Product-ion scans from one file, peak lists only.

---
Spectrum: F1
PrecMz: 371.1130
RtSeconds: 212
mz: [251.071, 191.034, 147.044, 267.066, 119.049, 239.071, 148.052, 223.076, 235.076, 211.075]
intensity: [999, 836, 785, 471, 450, 388, 315, 270, 225, 219]

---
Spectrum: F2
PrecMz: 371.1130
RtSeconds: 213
mz: [267.066, 191.034, 323.056, 279.066, 148.052, 295.061, 206.057, 147.044, 263.071, 282.089]
intensity: [999, 657, 619, 608, 383, 279, 278, 225, 223, 218]

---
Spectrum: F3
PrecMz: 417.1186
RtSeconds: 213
mz: [267.066, 323.055, 279.066, 282.089, 326.080, 295.061, 338.079, 294.053, 322.084, 307.062]
intensity: [999, 924, 649, 567, 440, 275, 237, 228, 204, 166]

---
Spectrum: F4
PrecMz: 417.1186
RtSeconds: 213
mz: [251.071, 267.066, 239.072, 279.067, 207.081, 235.076, 237.056, 263.070, 295.063, 223.076]
intensity: [999, 730, 522, 360, 277, 265, 260, 159, 154, 142]

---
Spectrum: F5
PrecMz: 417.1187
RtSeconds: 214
mz: [267.066, 279.066, 323.055, 326.078, 282.090, 338.080, 263.070, 264.078, 295.063, 220.772]
intensity: [999, 782, 604, 417, 413, 186, 171, 112, 103, 101]

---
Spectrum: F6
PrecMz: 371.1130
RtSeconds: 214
mz: [323.056, 338.079, 282.089, 191.070, 279.066, 206.057, 326.079, 267.066, 294.090, 238.047]
intensity: [999, 885, 862, 837, 752, 735, 684, 680, 446, 361]

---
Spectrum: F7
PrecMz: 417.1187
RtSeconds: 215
mz: [338.080, 341.103, 323.055, 309.077, 282.089, 294.088, 322.084, 326.078, 294.053, 279.067]
intensity: [999, 812, 639, 635, 579, 417, 413, 412, 389, 343]

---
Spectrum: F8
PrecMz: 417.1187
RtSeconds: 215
mz: [251.072, 267.065, 239.072, 279.066, 295.061, 235.076, 220.785, 263.074, 223.076, 249.055]
intensity: [999, 833, 506, 249, 223, 169, 167, 162, 142, 120]

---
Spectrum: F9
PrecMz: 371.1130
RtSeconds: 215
mz: [267.066, 323.056, 279.066, 191.034, 148.052, 206.057, 282.089, 295.061, 147.044, 251.071]
intensity: [999, 682, 673, 629, 450, 321, 271, 257, 240, 226]

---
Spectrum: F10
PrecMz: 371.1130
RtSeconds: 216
mz: [191.034, 251.071, 147.044, 267.066, 119.049, 148.052, 239.071, 207.080, 223.076, 161.059]
intensity: [999, 999, 784, 515, 485, 421, 384, 271, 246, 227]

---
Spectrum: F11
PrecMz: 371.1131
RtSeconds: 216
mz: [323.056, 338.079, 206.058, 282.089, 191.070, 267.065, 279.066, 326.079, 294.090, 220.037]
intensity: [999, 976, 847, 699, 688, 682, 653, 650, 535, 452]

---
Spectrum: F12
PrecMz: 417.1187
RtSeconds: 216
mz: [338.080, 309.078, 282.089, 341.102, 323.055, 326.077, 322.083, 297.113, 283.062, 220.779]
intensity: [999, 606, 531, 524, 474, 245, 223, 215, 191, 185]

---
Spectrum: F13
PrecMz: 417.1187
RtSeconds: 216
mz: [267.067, 326.079, 323.056, 282.087, 279.065, 220.776, 338.077, 152.166, 180.032]
intensity: [999, 607, 590, 508, 306, 290, 245, 173, 157]

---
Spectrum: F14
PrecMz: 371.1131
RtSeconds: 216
mz: [267.066, 191.034, 323.056, 279.066, 148.052, 206.058, 295.061, 147.044, 282.090, 251.071]
intensity: [999, 650, 614, 586, 439, 350, 295, 270, 263, 211]

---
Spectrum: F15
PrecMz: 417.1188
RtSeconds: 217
mz: [251.071, 267.065, 235.077, 168.848]
intensity: [999, 376, 211, 167]

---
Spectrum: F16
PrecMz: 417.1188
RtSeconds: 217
mz: [338.078, 220.776, 341.100, 353.104, 143.972, 317.661, 322.085, 120.924, 133.945, 221.231]
intensity: [999, 742, 705, 608, 601, 555, 536, 487, 472, 464]

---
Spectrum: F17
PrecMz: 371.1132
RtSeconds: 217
mz: [267.066, 191.034, 279.066, 323.056, 148.051, 206.057, 147.044, 282.089, 295.061, 263.071]
intensity: [999, 694, 594, 523, 410, 326, 289, 246, 240, 224]

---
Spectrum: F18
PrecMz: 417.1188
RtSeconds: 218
mz: [267.066, 323.054, 282.090, 193.818]
intensity: [999, 432, 351, 250]

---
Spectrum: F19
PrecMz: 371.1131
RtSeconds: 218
mz: [323.056, 338.079, 279.066, 282.090, 191.070, 267.065, 326.079, 206.058, 294.090, 294.053]
intensity: [999, 935, 770, 759, 685, 679, 632, 531, 471, 470]

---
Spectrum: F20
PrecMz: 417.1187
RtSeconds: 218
mz: [220.785, 338.079, 128.028, 224.908, 282.090]
intensity: [999, 937, 761, 614, 611]

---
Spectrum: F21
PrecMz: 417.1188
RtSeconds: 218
mz: [220.785, 251.069, 120.980, 137.985, 108.985, 177.008, 134.936, 107.025, 67.957]
intensity: [999, 607, 604, 588, 545, 544, 537, 506, 505]

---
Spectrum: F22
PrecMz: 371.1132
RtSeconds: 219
mz: [191.034, 251.071, 147.044, 119.048, 267.064, 239.071, 148.052, 211.076, 223.076, 279.069]
intensity: [999, 968, 938, 555, 490, 456, 383, 316, 293, 273]

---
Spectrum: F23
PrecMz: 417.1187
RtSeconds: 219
mz: [220.784, 117.679, 352.963, 166.595, 125.226, 128.470, 71.619, 51.457, 52.399, 56.231]
intensity: [999, 824, 792, 779, 739, 675, 661, 612, 596, 548]

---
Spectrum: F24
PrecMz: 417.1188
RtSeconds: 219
mz: [99.695, 62.425, 95.734, 131.296, 91.805, 53.532, 53.384]
intensity: [999, 987, 942, 941, 906, 895, 828]

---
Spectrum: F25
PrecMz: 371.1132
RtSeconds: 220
mz: [267.066, 191.033, 279.066, 323.055, 148.052, 206.057, 326.080, 282.089, 251.070, 147.043]
intensity: [999, 743, 609, 543, 381, 259, 149, 137, 133, 127]

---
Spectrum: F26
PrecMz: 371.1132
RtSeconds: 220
mz: [251.071, 191.035, 147.044, 119.049, 148.051, 239.071, 267.066, 279.066, 250.062, 207.081]
intensity: [999, 879, 784, 514, 258, 256, 250, 224, 170, 163]

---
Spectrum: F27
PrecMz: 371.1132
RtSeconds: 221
mz: [267.065, 191.035, 279.067, 216.066, 323.055, 295.062, 148.052, 192.043, 206.058, 282.089]
intensity: [999, 598, 531, 495, 380, 319, 313, 157, 142, 141]

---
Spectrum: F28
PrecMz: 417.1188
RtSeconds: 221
mz: [259.112, 220.768, 60.686, 117.336, 73.389, 117.051, 82.804]
intensity: [999, 860, 859, 797, 758, 754, 735]

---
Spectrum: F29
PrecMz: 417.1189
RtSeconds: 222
mz: [220.786, 68.538, 78.854, 186.102, 381.738, 229.708, 110.402, 166.718, 53.576, 66.219]
intensity: [999, 727, 716, 712, 692, 684, 618, 608, 606, 595]

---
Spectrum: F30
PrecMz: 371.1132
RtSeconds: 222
mz: [267.066, 323.055, 191.034, 279.065, 263.071, 220.781, 148.052, 311.058, 282.089, 147.044]
intensity: [999, 654, 546, 416, 146, 137, 130, 129, 112, 105]

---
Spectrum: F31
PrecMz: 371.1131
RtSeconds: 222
mz: [251.070, 191.034, 239.070, 147.044, 119.048, 148.052, 267.065, 220.774, 161.060, 211.076]
intensity: [999, 726, 682, 567, 330, 271, 260, 235, 193, 190]

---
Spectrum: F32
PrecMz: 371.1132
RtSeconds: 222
mz: [216.062, 282.089, 267.067, 326.079, 338.079, 206.058, 323.054, 279.066, 191.070, 294.090]
intensity: [999, 706, 604, 595, 362, 297, 276, 258, 252, 212]

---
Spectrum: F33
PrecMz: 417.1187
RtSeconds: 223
mz: [220.772, 237.856, 366.016, 251.069, 51.077, 69.062]
intensity: [999, 917, 858, 794, 762, 747]

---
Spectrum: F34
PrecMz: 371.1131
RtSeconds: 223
mz: [216.068, 338.078, 323.053, 282.088, 326.077, 267.065, 206.056, 279.066, 191.071, 304.290]
intensity: [999, 725, 676, 669, 277, 269, 267, 225, 221, 197]

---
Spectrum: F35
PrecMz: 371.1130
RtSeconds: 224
mz: [216.067, 267.066, 191.034, 323.056, 148.051, 279.065, 206.057, 251.071, 304.902, 177.870]
intensity: [999, 735, 664, 584, 210, 188, 185, 183, 162, 132]

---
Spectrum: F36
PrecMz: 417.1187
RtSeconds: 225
mz: [220.791, 136.648, 50.094, 120.056, 64.856, 146.386, 74.921]
intensity: [999, 798, 785, 762, 760, 728, 710]

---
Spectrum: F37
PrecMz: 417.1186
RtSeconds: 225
mz: [147.550, 228.250, 224.875, 82.732, 78.124, 70.438, 81.623]
intensity: [999, 977, 907, 892, 879, 830, 810]

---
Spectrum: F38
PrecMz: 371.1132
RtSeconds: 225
mz: [267.067, 323.057, 279.066, 191.034, 220.782, 206.057, 295.060, 191.070, 54.071, 104.886]
intensity: [999, 733, 731, 645, 277, 256, 218, 202, 172, 167]

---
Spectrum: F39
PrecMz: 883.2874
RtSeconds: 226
mz: [367.118, 352.095, 366.110]
intensity: [999, 140, 51]

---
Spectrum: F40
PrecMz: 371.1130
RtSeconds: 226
mz: [191.070, 279.067, 220.780, 338.079, 206.058, 53.062, 282.092, 128.874]
intensity: [999, 947, 916, 837, 711, 591, 557, 490]

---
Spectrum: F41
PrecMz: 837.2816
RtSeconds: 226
mz: [352.095, 367.118, 351.087, 323.092, 309.040, 297.040, 366.110, 311.055, 323.055, 296.032]
intensity: [999, 641, 192, 109, 95, 73, 69, 43, 32, 30]

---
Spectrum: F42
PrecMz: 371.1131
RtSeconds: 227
mz: [267.065, 220.776, 191.033, 323.057, 251.070, 348.250, 253.796]
intensity: [999, 396, 393, 351, 255, 193, 174]

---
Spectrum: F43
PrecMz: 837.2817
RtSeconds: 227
mz: [367.118, 352.095, 366.110]
intensity: [999, 215, 66]

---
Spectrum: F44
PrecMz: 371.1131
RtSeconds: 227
mz: [251.071, 191.035, 147.044, 267.069, 195.080, 295.944, 119.049, 220.784]
intensity: [999, 815, 619, 233, 216, 182, 175, 174]

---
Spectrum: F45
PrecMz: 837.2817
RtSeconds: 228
mz: [352.095, 367.118, 351.086, 309.039, 323.092, 366.109, 297.040]
intensity: [999, 564, 225, 99, 87, 64, 37]

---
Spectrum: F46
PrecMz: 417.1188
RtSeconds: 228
mz: [312.777, 291.330, 105.870, 69.069, 65.066]
intensity: [999, 919, 829, 747, 698]

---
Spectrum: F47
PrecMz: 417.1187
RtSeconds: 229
mz: [282.090, 86.915, 101.040, 100.033]
intensity: [999, 904, 898, 835]

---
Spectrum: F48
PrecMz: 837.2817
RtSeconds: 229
mz: [216.062, 281.046, 267.031, 323.091, 240.043, 304.286, 280.035, 297.040, 214.833, 262.176]
intensity: [999, 683, 329, 281, 235, 227, 201, 180, 173, 172]

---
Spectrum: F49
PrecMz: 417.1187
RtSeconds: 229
mz: [220.784, 251.071, 161.417, 87.499, 251.635, 59.555, 73.785]
intensity: [999, 877, 786, 732, 658, 608, 541]

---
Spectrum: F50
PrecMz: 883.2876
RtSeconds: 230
mz: [352.095, 367.118, 351.087, 323.091, 309.040, 297.043, 311.055, 366.109]
intensity: [999, 892, 199, 92, 51, 45, 34, 31]

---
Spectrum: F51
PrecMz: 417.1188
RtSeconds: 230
mz: [220.791, 323.055, 78.997, 267.067, 80.112]
intensity: [999, 831, 819, 806, 701]

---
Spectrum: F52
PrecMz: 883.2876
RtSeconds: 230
mz: [281.045, 267.030, 352.091, 323.091, 297.041, 295.098, 309.040, 220.787, 268.037, 217.049]
intensity: [999, 938, 584, 391, 390, 287, 284, 221, 221, 210]

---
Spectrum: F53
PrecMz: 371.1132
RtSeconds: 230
mz: [323.057, 216.073, 282.089, 338.078, 326.078, 279.067, 191.070, 267.066, 206.058, 309.076]
intensity: [999, 913, 832, 828, 713, 645, 583, 577, 337, 262]

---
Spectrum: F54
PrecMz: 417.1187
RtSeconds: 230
mz: [338.080, 341.104, 220.788, 294.090, 182.840, 51.065, 263.265]
intensity: [999, 970, 886, 691, 630, 560, 529]

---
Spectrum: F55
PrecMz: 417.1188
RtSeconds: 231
mz: [220.781, 267.067, 239.072, 189.863, 65.973]
intensity: [999, 944, 718, 611, 604]

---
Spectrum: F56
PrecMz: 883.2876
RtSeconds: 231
mz: [367.118, 352.096, 366.114, 304.310, 304.274]
intensity: [999, 148, 69, 33, 32]

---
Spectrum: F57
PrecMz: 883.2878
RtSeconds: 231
mz: [253.051, 281.048, 205.099, 669.076, 359.855, 334.695, 183.783]
intensity: [999, 989, 797, 737, 723, 652, 625]

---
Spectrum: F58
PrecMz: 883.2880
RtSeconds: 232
mz: [367.118, 352.094, 304.299, 91.003, 151.135, 569.711, 308.957]
intensity: [999, 200, 65, 53, 50, 47, 45]

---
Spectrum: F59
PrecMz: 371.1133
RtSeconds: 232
mz: [267.066, 323.054, 191.034, 304.294, 279.064, 148.051, 59.013, 251.071, 206.057, 295.062]
intensity: [999, 748, 423, 387, 355, 331, 315, 314, 269, 216]

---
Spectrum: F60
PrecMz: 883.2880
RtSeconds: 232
mz: [352.095, 367.117, 216.073, 351.088, 590.254, 480.144, 332.132, 161.844, 227.764, 221.947]
intensity: [999, 792, 581, 158, 134, 130, 111, 102, 99, 98]

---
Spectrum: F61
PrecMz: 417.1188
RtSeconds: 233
mz: [61.997, 271.267, 126.063, 282.086]
intensity: [999, 869, 766, 756]

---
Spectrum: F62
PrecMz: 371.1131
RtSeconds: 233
mz: [216.073, 59.013, 338.079, 304.288, 323.055, 166.924, 191.070, 279.067, 267.065, 282.087]
intensity: [999, 830, 295, 266, 240, 237, 205, 200, 191, 187]

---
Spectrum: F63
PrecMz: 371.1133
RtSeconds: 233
mz: [304.291, 251.071, 191.034, 239.071, 244.282, 147.044, 59.012]
intensity: [999, 552, 322, 307, 267, 264, 262]

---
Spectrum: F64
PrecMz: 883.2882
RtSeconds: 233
mz: [297.040, 220.774, 317.296, 400.719, 146.898, 352.423, 233.877]
intensity: [999, 931, 797, 774, 720, 708, 647]

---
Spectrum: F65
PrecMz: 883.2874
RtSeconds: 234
mz: [367.119, 304.297, 352.093, 71.933, 200.170, 166.944, 201.787]
intensity: [999, 123, 70, 65, 62, 60, 54]

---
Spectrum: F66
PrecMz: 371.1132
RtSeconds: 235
mz: [59.013, 323.058, 338.079, 282.088, 191.071, 279.067, 115.930, 267.068, 275.095, 166.924]
intensity: [999, 199, 154, 135, 134, 133, 128, 126, 123, 120]

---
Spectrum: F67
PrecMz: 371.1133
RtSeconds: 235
mz: [59.012, 279.066, 323.056, 220.787, 282.087, 298.039, 260.992, 191.034, 52.935, 61.986]
intensity: [999, 157, 150, 137, 121, 111, 104, 100, 96, 94]

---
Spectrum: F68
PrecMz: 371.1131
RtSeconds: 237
mz: [59.012, 304.280, 279.065, 128.899]
intensity: [999, 150, 121, 100]

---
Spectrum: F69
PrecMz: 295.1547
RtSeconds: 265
mz: [59.012, 130.982, 102.987, 136.931, 235.133, 220.774, 162.844, 191.142]
intensity: [999, 538, 253, 79, 78, 52, 49, 47]

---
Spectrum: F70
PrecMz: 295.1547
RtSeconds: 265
mz: [235.134, 295.154, 59.013, 158.978, 130.982, 191.143, 164.927, 53.004, 126.870, 230.769]
intensity: [999, 988, 971, 838, 120, 89, 87, 78, 75, 65]

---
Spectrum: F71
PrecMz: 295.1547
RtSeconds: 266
mz: [59.012, 235.133, 130.983, 158.978, 295.154, 191.144, 241.897, 128.102, 55.976, 51.996]
intensity: [999, 756, 407, 290, 71, 60, 39, 36, 35, 34]

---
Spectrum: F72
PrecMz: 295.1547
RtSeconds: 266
mz: [235.133, 295.154, 59.012, 158.978, 130.982, 164.926, 251.166, 191.143, 235.160]
intensity: [999, 927, 769, 425, 144, 47, 39, 39, 32]

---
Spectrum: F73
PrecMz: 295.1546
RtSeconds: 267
mz: [59.013, 130.983, 235.133, 102.987]
intensity: [999, 178, 96, 91]

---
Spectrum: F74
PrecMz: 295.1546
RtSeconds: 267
mz: [235.134, 59.013, 295.154, 158.977, 130.982, 191.143, 251.165, 164.926]
intensity: [999, 967, 967, 485, 120, 65, 53, 47]

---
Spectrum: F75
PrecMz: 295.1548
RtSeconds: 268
mz: [59.013, 130.982, 102.987, 235.133, 220.763, 175.111]
intensity: [999, 220, 105, 69, 34, 32]

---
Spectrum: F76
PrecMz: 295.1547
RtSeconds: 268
mz: [235.133, 295.155, 59.013, 158.977, 130.982, 164.926, 251.163, 191.143, 235.105]
intensity: [999, 834, 833, 402, 110, 88, 53, 36, 33]

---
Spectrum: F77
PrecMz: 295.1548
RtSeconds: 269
mz: [59.013, 130.982, 102.987, 235.133, 191.143, 175.112]
intensity: [999, 237, 102, 85, 34, 31]

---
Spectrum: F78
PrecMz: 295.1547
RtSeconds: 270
mz: [235.133, 295.155, 59.012, 158.977, 130.983, 251.164, 191.144, 235.160]
intensity: [999, 815, 814, 385, 141, 40, 39, 32]

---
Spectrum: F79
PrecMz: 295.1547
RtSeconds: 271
mz: [235.133, 295.154, 59.013, 158.977, 130.982, 164.926, 251.165, 191.143, 182.993]
intensity: [999, 859, 834, 536, 109, 70, 37, 35, 31]

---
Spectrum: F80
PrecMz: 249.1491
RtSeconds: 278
mz: [92.919, 220.764, 102.593, 51.662, 212.643, 79.319, 78.590, 85.070]
intensity: [999, 971, 698, 642, 642, 640, 617, 599]

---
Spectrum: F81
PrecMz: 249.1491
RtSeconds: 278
mz: [249.149, 112.984, 83.049, 205.159, 136.908, 81.987]
intensity: [999, 887, 219, 190, 57, 33]

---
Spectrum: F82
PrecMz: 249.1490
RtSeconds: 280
mz: [112.984, 249.149, 83.049, 205.159, 92.918, 102.134, 100.021, 230.934, 73.021, 120.135]
intensity: [999, 952, 664, 353, 99, 98, 97, 94, 91, 91]

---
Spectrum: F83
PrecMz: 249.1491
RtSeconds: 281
mz: [83.049, 92.919, 112.984, 74.077, 87.904]
intensity: [999, 980, 856, 500, 493]

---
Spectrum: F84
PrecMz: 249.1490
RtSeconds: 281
mz: [249.148, 112.984, 83.049, 92.918, 205.159, 136.908, 100.025, 83.054, 79.957, 154.942]
intensity: [999, 934, 556, 119, 114, 97, 84, 80, 79, 78]

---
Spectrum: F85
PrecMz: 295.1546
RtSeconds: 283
mz: [158.977, 249.150, 130.982, 164.926, 59.012, 101.973]
intensity: [999, 507, 264, 95, 70, 58]

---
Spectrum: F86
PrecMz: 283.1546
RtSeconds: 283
mz: [59.012, 60.016, 137.001, 141.070]
intensity: [999, 120, 112, 110]

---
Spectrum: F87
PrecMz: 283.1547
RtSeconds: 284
mz: [59.012, 220.770, 109.135, 253.952, 199.847, 192.809]
intensity: [999, 192, 119, 118, 114, 110]

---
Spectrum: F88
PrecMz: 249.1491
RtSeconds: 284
mz: [220.765, 83.049, 92.919, 184.073, 61.938, 246.124, 201.005, 146.044]
intensity: [999, 912, 569, 519, 498, 492, 454, 440]

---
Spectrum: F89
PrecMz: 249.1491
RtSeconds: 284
mz: [112.984, 249.150, 83.049, 205.158, 92.918, 220.772, 104.102]
intensity: [999, 605, 472, 121, 119, 100, 82]

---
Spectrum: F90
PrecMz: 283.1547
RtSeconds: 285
mz: [59.013, 220.767, 139.466, 72.141, 220.533, 112.549, 107.328, 56.493]
intensity: [999, 386, 229, 219, 211, 206, 204, 199]

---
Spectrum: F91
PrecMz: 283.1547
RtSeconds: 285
mz: [59.012, 220.767, 276.312, 103.906, 148.137, 104.052, 159.797]
intensity: [999, 193, 152, 141, 126, 124, 123]

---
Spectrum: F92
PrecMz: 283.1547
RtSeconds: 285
mz: [59.013, 272.826, 60.016, 50.907, 224.902, 61.077]
intensity: [999, 140, 113, 108, 108, 92]

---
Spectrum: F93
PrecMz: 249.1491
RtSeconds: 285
mz: [112.984, 249.149, 83.049, 205.158, 220.763, 63.899, 145.809, 75.031]
intensity: [999, 490, 81, 67, 41, 35, 35, 33]

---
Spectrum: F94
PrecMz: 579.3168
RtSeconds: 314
mz: [215.083, 215.059, 127.039, 304.282, 148.090, 103.066]
intensity: [999, 214, 164, 141, 120, 113]

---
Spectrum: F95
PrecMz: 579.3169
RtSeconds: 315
mz: [115.043, 220.779, 111.109, 91.947, 80.048]
intensity: [999, 944, 831, 810, 782]

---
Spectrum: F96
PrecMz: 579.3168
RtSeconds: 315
mz: [127.039, 220.764, 53.029, 192.051, 98.862]
intensity: [999, 931, 822, 816, 761]

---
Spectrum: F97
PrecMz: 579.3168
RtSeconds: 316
mz: [220.780, 357.328, 130.519, 116.205, 272.083, 91.358, 62.619, 131.709, 55.270]
intensity: [999, 927, 899, 887, 781, 776, 733, 721, 713]

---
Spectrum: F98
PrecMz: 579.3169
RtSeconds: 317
mz: [215.076, 215.105, 530.851, 77.058, 527.140, 161.844, 149.122]
intensity: [999, 275, 170, 139, 129, 126, 120]

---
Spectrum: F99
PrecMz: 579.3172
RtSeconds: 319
mz: [294.024, 290.267, 375.716, 62.978]
intensity: [999, 990, 923, 854]

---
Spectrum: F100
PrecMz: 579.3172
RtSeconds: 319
mz: [220.770, 453.963, 239.041, 126.098, 84.970]
intensity: [999, 738, 683, 624, 598]

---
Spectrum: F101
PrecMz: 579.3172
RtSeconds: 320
mz: [215.081, 324.249, 304.277, 80.971]
intensity: [999, 127, 122, 105]

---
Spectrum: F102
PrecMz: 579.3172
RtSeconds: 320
mz: [220.780, 105.443, 94.847, 57.558, 54.153, 69.978, 71.989]
intensity: [999, 762, 661, 619, 603, 575, 572]

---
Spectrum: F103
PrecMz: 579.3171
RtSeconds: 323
mz: [220.790, 142.074, 220.769, 337.054, 88.891, 68.085, 161.163]
intensity: [999, 813, 786, 714, 703, 632, 614]

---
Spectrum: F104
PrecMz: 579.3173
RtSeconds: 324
mz: [215.083, 215.110, 160.905, 274.304, 477.351, 102.090, 457.996, 89.936]
intensity: [999, 200, 160, 148, 145, 144, 138, 128]

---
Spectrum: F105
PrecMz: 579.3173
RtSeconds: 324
mz: [155.821, 220.780, 117.896, 80.090, 139.051]
intensity: [999, 985, 964, 923, 911]

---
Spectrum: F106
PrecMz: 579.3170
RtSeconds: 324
mz: [247.198, 220.772, 468.824, 402.238, 110.858]
intensity: [999, 921, 758, 722, 704]

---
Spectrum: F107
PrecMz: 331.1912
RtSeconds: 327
mz: [57.033, 229.158, 185.118, 173.096, 220.770, 77.037]
intensity: [999, 607, 177, 142, 136, 127]

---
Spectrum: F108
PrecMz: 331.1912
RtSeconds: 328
mz: [57.033, 229.159, 287.200, 216.984, 313.237, 203.144, 215.128, 50.994, 208.213, 185.118]
intensity: [999, 921, 513, 335, 322, 267, 123, 99, 83, 82]

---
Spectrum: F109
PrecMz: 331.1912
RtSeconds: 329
mz: [229.159, 287.201, 57.033, 216.970, 331.194, 313.240, 203.143, 77.040, 215.128, 61.061]
intensity: [999, 804, 778, 318, 255, 151, 107, 77, 70, 60]

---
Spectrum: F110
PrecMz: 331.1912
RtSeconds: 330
mz: [57.033, 287.983, 185.118, 215.129, 220.779]
intensity: [999, 775, 692, 564, 485]

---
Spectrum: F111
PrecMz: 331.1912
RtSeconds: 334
mz: [287.202, 216.969, 331.192, 201.127, 216.995, 269.190, 82.910, 258.308]
intensity: [999, 883, 388, 286, 218, 213, 196, 191]

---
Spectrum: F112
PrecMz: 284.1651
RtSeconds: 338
mz: [200.071, 147.031, 215.094, 146.023, 160.039, 214.087, 172.039]
intensity: [999, 912, 789, 470, 356, 337, 47]

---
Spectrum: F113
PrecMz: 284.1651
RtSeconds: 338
mz: [200.071, 147.031, 160.039, 214.087, 146.024, 159.031, 118.028, 184.039, 172.039, 215.094]
intensity: [999, 599, 557, 339, 314, 119, 68, 56, 46, 36]

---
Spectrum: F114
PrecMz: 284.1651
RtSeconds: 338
mz: [215.094, 214.087, 200.071, 147.031, 146.024, 160.039, 284.165]
intensity: [999, 317, 260, 241, 224, 108, 49]

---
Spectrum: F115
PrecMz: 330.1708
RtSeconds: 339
mz: [147.031, 160.039, 214.086, 304.290, 200.071, 215.096, 84.935]
intensity: [999, 578, 324, 291, 255, 66, 53]

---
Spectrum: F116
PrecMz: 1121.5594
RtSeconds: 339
mz: [119.033, 185.118, 365.184, 101.023, 89.023, 220.767, 456.969, 479.792, 145.944]
intensity: [999, 788, 675, 643, 373, 262, 210, 187, 180]

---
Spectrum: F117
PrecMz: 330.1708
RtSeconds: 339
mz: [215.094, 147.031, 220.761, 159.165]
intensity: [999, 416, 72, 56]

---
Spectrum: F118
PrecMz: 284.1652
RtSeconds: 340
mz: [200.071, 147.031, 160.039, 214.086, 146.023, 159.032, 118.028]
intensity: [999, 715, 618, 359, 336, 107, 86]
